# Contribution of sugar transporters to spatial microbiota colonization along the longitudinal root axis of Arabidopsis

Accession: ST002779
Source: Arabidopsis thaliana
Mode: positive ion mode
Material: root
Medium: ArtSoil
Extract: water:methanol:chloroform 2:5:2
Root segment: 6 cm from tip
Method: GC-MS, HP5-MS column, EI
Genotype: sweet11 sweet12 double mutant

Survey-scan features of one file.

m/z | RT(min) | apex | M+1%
330.1 | 19.96 | 1.9e3 | -
163.1 | 19.96 | 1.5e4 | 17
436.3 | 19.96 | 1.4e4 | -
141.1 | 19.96 | 1.3e4 | -
175.0 | 19.96 | 1.2e4 | 22
303.1 | 19.96 | 1.2e4 | -
116.0 | 19.96 | 1.1e4 | -
89.0 | 19.96 | 1.1e4 | 13
115.0 | 19.96 | 1.0e4 | -
156.0 | 19.96 | 9.3e3 | -
289.1 | 19.96 | 9.2e3 | -
153.1 | 19.96 | 9.2e3 | -
202.1 | 19.96 | 8.4e3 | -
181.0 | 19.96 | 8.1e3 | -
161.0 | 19.96 | 7.8e3 | -
187.0 | 19.96 | 7.7e3 | -
464.3 | 19.96 | 7.5e3 | -
139.0 | 19.96 | 7.4e3 | -
151.0 | 19.96 | 6.8e3 | 16
335.1 | 19.96 | 6.7e3 | 27
275.1 | 19.96 | 6.6e3 | 22
228.1 | 19.96 | 6.1e3 | -
373.2 | 19.96 | 5.9e3 | -
99.0 | 19.96 | 5.7e3 | -
467.2 | 19.96 | 5.5e3 | 43
167.0 | 19.96 | 5.0e3 | -
85.0 | 19.96 | 5.0e3 | -
111.0 | 19.96 | 4.9e3 | -
83.0 | 19.96 | 4.8e3 | -
256.1 | 19.96 | 4.7e3 | -
97.0 | 19.96 | 4.0e3 | -
465.2 | 19.96 | 3.8e3 | -
66.1 | 19.96 | 3.7e3 | -
67.0 | 19.96 | 3.5e3 | -
310.1 | 19.96 | 2.9e3 | -
378.1 | 19.96 | 2.9e3 | -
329.0 | 19.96 | 2.9e3 | -
61.0 | 19.96 | 2.7e3 | -
125.0 | 19.96 | 2.5e3 | -
287.1 | 19.96 | 2.4e3 | -
393.1 | 19.96 | 2.4e3 | -
213.0 | 19.96 | 2.2e3 | -
211.0 | 19.96 | 2.2e3 | -
381.1 | 19.96 | 2.1e3 | 37
162.0 | 19.96 | 2.1e3 | -
307.1 | 19.96 | 1.5e4 | 34
177.0 | 19.96 | 1.5e4 | 17
142.1 | 19.96 | 1.5e4 | -
292.1 | 19.96 | 1.4e4 | -
81.0 | 19.96 | 1.3e4 | 13
173.0 | 19.96 | 1.3e4 | 21
113.0 | 19.96 | 1.3e4 | -
369.1 | 19.96 | 1.3e4 | -
127.0 | 19.96 | 1.3e4 | -
265.1 | 19.96 | 1.2e4 | 28
102.1 | 19.96 | 1.2e4 | -
255.1 | 19.96 | 1.1e4 | -
201.1 | 19.96 | 1.1e4 | -
318.1 | 19.96 | 1.1e4 | -
242.1 | 19.96 | 9.6e3 | -
401.0 | 19.96 | 9.5e3 | 41
304.1 | 19.96 | 8.9e3 | -
463.2 | 19.96 | 8.0e3 | -
343.1 | 19.96 | 7.3e3 | 31
277.1 | 19.96 | 6.9e3 | -
325.0 | 19.96 | 6.5e3 | 33
359.1 | 19.96 | 6.5e3 | -
234.1 | 19.96 | 6.5e3 | -
263.1 | 19.96 | 6.0e3 | 29
87.0 | 19.96 | 5.8e3 | -
374.2 | 19.96 | 5.6e3 | -
377.2 | 19.96 | 5.2e3 | -
278.1 | 19.96 | 4.8e3 | -
114.0 | 19.96 | 3.8e3 | -
88.0 | 19.96 | 3.8e3 | -
235.1 | 19.96 | 3.8e3 | -
290.1 | 19.96 | 3.7e3 | -
417.0 | 19.96 | 3.4e3 | 37
461.0 | 19.96 | 3.4e3 | 43
280.1 | 19.96 | 3.3e3 | -
481.2 | 19.96 | 3.1e3 | 51
403.0 | 19.96 | 3.1e3 | 28
182.0 | 19.96 | 3.0e3 | -
379.1 | 19.96 | 2.8e3 | 40
140.0 | 19.96 | 2.7e3 | -
405.1 | 19.96 | 2.5e3 | -
195.0 | 19.96 | 2.2e3 | -
285.0 | 19.96 | 2.2e3 | -
466.2 | 19.96 | 2.2e3 | -
225.0 | 19.96 | 2.1e3 | 24
315.1 | 19.96 | 2.1e3 | -
250.9 | 19.96 | 2.0e3 | -
384.9 | 19.96 | 2.0e3 | 40
449.2 | 19.96 | 1.9e3 | -
310.9 | 19.96 | 1.9e3 | -
68.0 | 19.96 | 1.6e3 | -
267.0 | 19.97 | 1.3e4 | 25
415.0 | 19.97 | 1.1e4 | 41
327.0 | 19.97 | 9.3e3 | 32
279.1 | 19.97 | 8.3e3 | -
505.1 | 19.97 | 7.0e3 | 39
370.1 | 19.97 | 5.4e3 | -
399.0 | 19.97 | 4.6e3 | 38
339.0 | 19.97 | 4.4e3 | -
475.0 | 19.97 | 3.5e3 | 39
371.1 | 19.97 | 3.5e3 | 35
489.1 | 19.97 | 3.1e3 | -
413.0 | 19.97 | 2.5e3 | 44
288.1 | 19.97 | 2.3e3 | -
421.2 | 19.97 | 2.0e3 | -
459.0 | 19.97 | 2.0e3 | -
353.0 | 19.97 | 1.9e3 | -
301.0 | 19.97 | 1.9e3 | 25
535.0 | 19.97 | 1.9e3 | -
340.0 | 19.97 | 1.8e3 | -
490.1 | 19.97 | 1.7e3 | -
100.0 | 19.97 | 1.6e3 | -
577.2 | 19.97 | 2.2e3 | 60
197.0 | 19.98 | 8.7e3 | 18
284.1 | 20.00 | 4.1e3 | -
70.0 | 20.01 | 2.5e3 | -
97.1 | 20.01 | 3.2e3 | -
95.0 | 20.01 | 2.9e3 | -
297.2 | 20.01 | 2.1e3 | 27
82.0 | 20.01 | 1.8e3 | -
201.1 | 20.02 | 7.5e3 | 25
329.2 | 20.02 | 4.8e3 | 31
213.1 | 20.02 | 4.6e3 | 17
83.1 | 20.02 | 3.9e3 | -
111.1 | 20.02 | 3.9e3 | -
247.1 | 20.02 | 3.8e3 | -
71.1 | 20.02 | 3.5e3 | -
98.0 | 20.02 | 2.7e3 | -
112.0 | 20.02 | 2.6e3 | -
84.0 | 20.02 | 2.2e3 | -
123.0 | 20.02 | 1.7e3 | -
172.0 | 20.02 | 1.6e3 | -
313.2 | 20.02 | 6.5e3 | 28
139.1 | 20.02 | 2.7e3 | -
70.1 | 20.10 | 3.2e3 | -
246.1 | 20.10 | 3.0e3 | -
91.0 | 20.10 | 2.8e3 | -
131.0 | 20.10 | 1.0e4 | -
313.2 | 20.10 | 8.6e3 | 27
117.0 | 20.10 | 7.4e3 | -
213.1 | 20.10 | 5.0e3 | -
145.0 | 20.10 | 4.7e3 | -
97.1 | 20.10 | 4.4e3 | -
169.1 | 20.10 | 3.4e3 | -
469.3 | 20.10 | 2.6e3 | 44
171.0 | 20.10 | 2.2e3 | -
201.1 | 20.11 | 1.1e4 | 20
329.2 | 20.11 | 7.3e3 | 26
111.1 | 20.11 | 7.2e3 | -
71.1 | 20.11 | 4.9e3 | -
132.0 | 20.11 | 4.7e3 | -
95.1 | 20.11 | 4.5e3 | -
247.1 | 20.11 | 4.4e3 | 19
159.0 | 20.11 | 4.4e3 | 18
85.0 | 20.11 | 4.3e3 | -
143.0 | 20.11 | 4.0e3 | 20
98.1 | 20.11 | 3.9e3 | -
112.0 | 20.11 | 3.4e3 | -
157.0 | 20.11 | 3.2e3 | -
231.1 | 20.11 | 3.1e3 | -
109.0 | 20.11 | 3.0e3 | -
139.1 | 20.11 | 3.0e3 | -
297.2 | 20.11 | 2.9e3 | 28
113.0 | 20.11 | 2.8e3 | -
229.1 | 20.11 | 2.7e3 | -
172.0 | 20.11 | 2.4e3 | -
129.0 | 20.11 | 9.6e3 | -
83.0 | 20.11 | 5.8e3 | -
185.1 | 20.11 | 5.3e3 | 20
84.1 | 20.11 | 3.1e3 | -
173.0 | 20.11 | 2.9e3 | -
228.1 | 20.11 | 2.7e3 | -
82.1 | 20.11 | 2.4e3 | -
215.1 | 20.11 | 2.3e3 | -
123.0 | 20.11 | 2.1e3 | -
386.3 | 20.11 | 2.0e3 | -
170.0 | 20.11 | 1.8e3 | -
204.1 | 20.11 | 1.2e4 | -
81.0 | 20.11 | 3.0e3 | -
99.0 | 20.11 | 2.4e3 | -
72.1 | 20.11 | 2.0e3 | -
367.3 | 20.11 | 2.0e3 | 32
296.2 | 20.11 | 1.9e3 | -
206.0 | 20.11 | 1.7e3 | -
156.1 | 20.11 | 3.2e3 | -
221.1 | 20.33 | 8.6e3 | 25
295.1 | 20.34 | 5.2e3 | 29
369.1 | 20.34 | 2.9e3 | -
173.0 | 20.36 | 1.8e3 | 18
356.1 | 20.44 | 2.8e3 | 34
361.2 | 20.44 | 2.1e3 | 38
314.1 | 20.51 | 2.5e3 | -
243.0 | 20.51 | 1.9e3 | -
362.1 | 20.51 | 1.9e3 | -
361.1 | 20.52 | 4.6e3 | -
242.0 | 20.52 | 3.5e3 | -
314.0 | 20.52 | 2.0e3 | -
389.0 | 20.53 | 2.0e3 | -
452.0 | 20.53 | 1.9e3 | 42
451.1 | 20.54 | 3.9e3 | -
373.0 | 20.54 | 2.1e3 | 38
348.1 | 20.54 | 3.3e3 | -
179.0 | 20.54 | 2.0e3 | -
259.0 | 20.54 | 2.0e3 | -
155.9 | 20.54 | 1.7e3 | -
355.1 | 20.55 | 3.3e3 | 35
202.1 | 20.56 | 4.0e3 | -
71.1 | 20.57 | 9.6e3 | -
83.1 | 20.57 | 6.6e3 | -
113.1 | 20.57 | 6.0e3 | 11
203.1 | 20.57 | 3.9e3 | -
139.0 | 20.57 | 3.8e3 | 18
166.1 | 20.57 | 2.8e3 | -
81.0 | 20.57 | 2.0e3 | -
184.0 | 20.57 | 1.9e3 | -
268.0 | 20.57 | 1.7e3 | -
315.1 | 20.57 | 1.7e3 | -
112.1 | 20.58 | 1.2e4 | -
70.1 | 20.58 | 1.0e4 | -
84.0 | 20.58 | 4.6e3 | -
98.0 | 20.58 | 4.4e3 | -
143.0 | 20.58 | 4.0e3 | -
97.0 | 20.58 | 3.8e3 | -
297.2 | 20.58 | 3.1e3 | 25
111.0 | 20.58 | 2.3e3 | -
82.0 | 20.58 | 2.1e3 | -
157.0 | 20.58 | 2.2e3 | -
158.0 | 20.58 | 2.1e3 | -
125.0 | 20.58 | 2.7e3 | -
169.0 | 20.58 | 2.6e3 | -
271.1 | 20.58 | 2.1e3 | -
117.0 | 20.58 | 5.7e3 | -
85.0 | 20.58 | 2.4e3 | -
243.0 | 20.58 | 2.3e3 | -
116.0 | 20.59 | 2.0e3 | -
161.0 | 20.59 | 1.7e3 | -
243.1 | 20.66 | 2.8e3 | -
271.1 | 20.67 | 3.2e3 | 32
169.0 | 20.67 | 3.2e3 | -
219.0 | 20.67 | 2.9e3 | -
319.1 | 20.67 | 2.2e3 | -
245.0 | 20.67 | 2.1e3 | -
305.1 | 20.67 | 1.8e3 | -
218.1 | 20.67 | 4.7e3 | -
333.1 | 20.67 | 2.4e3 | -
231.0 | 20.67 | 1.6e3 | -
494.2 | 20.67 | 2.5e3 | 38
189.0 | 20.67 | 2.3e3 | -
451.2 | 20.67 | 1.8e3 | -
96.9 | 20.71 | 2.3e3 | -
117.0 | 20.72 | 8.5e3 | 15
361.2 | 20.72 | 7.0e3 | 35
129.0 | 20.72 | 4.8e3 | -
440.4 | 20.72 | 1.7e3 | -
425.4 | 20.72 | 5.2e3 | 33
132.0 | 20.72 | 4.2e3 | -
145.1 | 20.72 | 4.0e3 | -
201.1 | 20.72 | 1.7e3 | -
326.0 | 20.74 | 2.3e3 | -
280.1 | 20.74 | 2.2e3 | -
250.9 | 20.74 | 1.7e3 | -
224.0 | 20.74 | 1.6e3 | -
369.1 | 20.74 | 1.3e4 | 35
267.0 | 20.74 | 1.2e4 | 31
327.0 | 20.74 | 8.6e3 | 35
401.0 | 20.74 | 8.3e3 | 41
415.1 | 20.74 | 8.3e3 | -
205.0 | 20.74 | 6.4e3 | -
265.0 | 20.74 | 6.3e3 | -
325.0 | 20.74 | 5.6e3 | -
279.0 | 20.74 | 4.7e3 | -
416.1 | 20.74 | 3.9e3 | -
339.0 | 20.74 | 3.8e3 | 34
460.9 | 20.74 | 2.9e3 | -
475.0 | 20.74 | 2.5e3 | -
206.0 | 20.74 | 2.2e3 | -
505.2 | 20.74 | 8.7e3 | 39
399.0 | 20.74 | 4.3e3 | 35
489.1 | 20.74 | 2.7e3 | 46
417.0 | 20.74 | 2.7e3 | 37
413.0 | 20.74 | 2.0e3 | 38
577.1 | 20.74 | 1.7e3 | 50
266.0 | 20.75 | 2.0e3 | -
204.1 | 20.85 | 7.5e3 | -
361.2 | 20.85 | 5.2e3 | 37
204.1 | 20.93 | 5.5e3 | -
361.1 | 20.93 | 4.1e3 | 31
451.1 | 20.99 | 2.8e3 | 40
169.0 | 21.00 | 1.8e3 | -
271.0 | 21.00 | 1.6e3 | 23
361.1 | 21.01 | 5.0e3 | 35
312.1 | 21.01 | 1.7e3 | -
204.1 | 21.04 | 7.3e3 | -
197.0 | 21.05 | 3.1e3 | 23
221.1 | 21.10 | 9.0e3 | 25
295.1 | 21.10 | 4.5e3 | -
369.1 | 21.10 | 2.8e3 | 37
296.1 | 21.11 | 1.8e3 | -
82.0 | 21.11 | 2.9e3 | -
266.1 | 21.11 | 1.8e3 | -
170.1 | 21.11 | 1.7e3 | -
201.1 | 21.12 | 1.2e4 | 19
97.1 | 21.12 | 7.1e3 | -
111.1 | 21.12 | 6.7e3 | -
83.1 | 21.12 | 6.4e3 | -
117.0 | 21.12 | 6.1e3 | -
145.1 | 21.12 | 5.6e3 | -
98.1 | 21.12 | 4.3e3 | -
85.1 | 21.12 | 4.0e3 | -
139.1 | 21.12 | 3.4e3 | -
143.0 | 21.12 | 3.2e3 | -
70.1 | 21.12 | 3.1e3 | -
229.1 | 21.12 | 2.9e3 | -
84.0 | 21.12 | 2.6e3 | -
246.1 | 21.12 | 2.6e3 | -
99.1 | 21.12 | 2.5e3 | -
231.1 | 21.12 | 1.9e3 | -
173.1 | 21.12 | 1.9e3 | -
341.2 | 21.12 | 8.5e3 | 31
129.1 | 21.12 | 6.8e3 | -
247.1 | 21.12 | 6.1e3 | 21
357.3 | 21.12 | 5.9e3 | 31
71.1 | 21.12 | 5.6e3 | -
213.1 | 21.12 | 5.3e3 | 23
95.1 | 21.12 | 4.8e3 | -
112.1 | 21.12 | 3.4e3 | -
132.0 | 21.12 | 3.1e3 | -
156.0 | 21.12 | 3.0e3 | -
113.1 | 21.12 | 3.0e3 | -
157.0 | 21.12 | 3.0e3 | -
109.1 | 21.12 | 2.8e3 | -
325.2 | 21.12 | 2.7e3 | 32
215.1 | 21.12 | 2.5e3 | -
172.0 | 21.12 | 2.3e3 | -
497.4 | 21.12 | 2.1e3 | 46
137.0 | 21.12 | 1.8e3 | -
154.1 | 21.12 | 1.7e3 | -
356.2 | 21.12 | 1.6e3 | -
159.0 | 21.12 | 3.3e3 | -
123.0 | 21.12 | 2.9e3 | -
169.1 | 21.12 | 1.9e3 | -
361.1 | 21.16 | 2.4e3 | 38
117.0 | 21.19 | 8.5e3 | -
98.0 | 21.19 | 5.7e3 | -
113.1 | 21.19 | 4.0e3 | -
109.1 | 21.19 | 3.9e3 | -
172.1 | 21.19 | 3.6e3 | -
173.0 | 21.19 | 3.5e3 | -
91.0 | 21.19 | 3.5e3 | -
157.0 | 21.19 | 3.4e3 | -
215.1 | 21.19 | 3.2e3 | 25
170.1 | 21.19 | 3.0e3 | -
325.2 | 21.19 | 2.7e3 | 36
154.0 | 21.19 | 2.4e3 | -
130.0 | 21.19 | 2.2e3 | -
110.1 | 21.19 | 1.9e3 | -
121.0 | 21.19 | 1.8e3 | -
116.0 | 21.19 | 1.6e3 | -
341.2 | 21.20 | 1.3e4 | 29
111.1 | 21.20 | 1.1e4 | -
357.3 | 21.20 | 1.0e4 | 25
83.1 | 21.20 | 8.0e3 | -
129.0 | 21.20 | 8.0e3 | -
97.1 | 21.20 | 7.6e3 | -
213.1 | 21.20 | 7.6e3 | 20
145.0 | 21.20 | 6.5e3 | -
159.0 | 21.20 | 6.3e3 | 18
95.1 | 21.20 | 5.8e3 | -
143.0 | 21.20 | 5.2e3 | 19
85.1 | 21.20 | 5.2e3 | -
112.1 | 21.20 | 4.9e3 | -
70.1 | 21.20 | 4.9e3 | -
246.1 | 21.20 | 4.7e3 | -
229.1 | 21.20 | 4.2e3 | -
169.1 | 21.20 | 4.1e3 | -
81.1 | 21.20 | 3.8e3 | -
84.0 | 21.20 | 3.7e3 | -
231.1 | 21.20 | 3.6e3 | -
228.1 | 21.20 | 3.5e3 | -
82.0 | 21.20 | 3.5e3 | -
171.0 | 21.20 | 3.1e3 | -
123.1 | 21.20 | 2.8e3 | -
138.1 | 21.20 | 2.1e3 | -
72.0 | 21.20 | 1.9e3 | -
146.0 | 21.20 | 1.7e3 | -
230.1 | 21.20 | 1.6e3 | -
201.1 | 21.20 | 1.4e4 | 19
131.1 | 21.20 | 9.7e3 | -
247.1 | 21.20 | 7.0e3 | 21
139.1 | 21.20 | 4.2e3 | -
99.1 | 21.20 | 3.4e3 | -
137.1 | 21.20 | 2.8e3 | -
266.1 | 21.20 | 2.5e3 | -
497.4 | 21.20 | 2.4e3 | -
356.2 | 21.20 | 2.2e3 | -
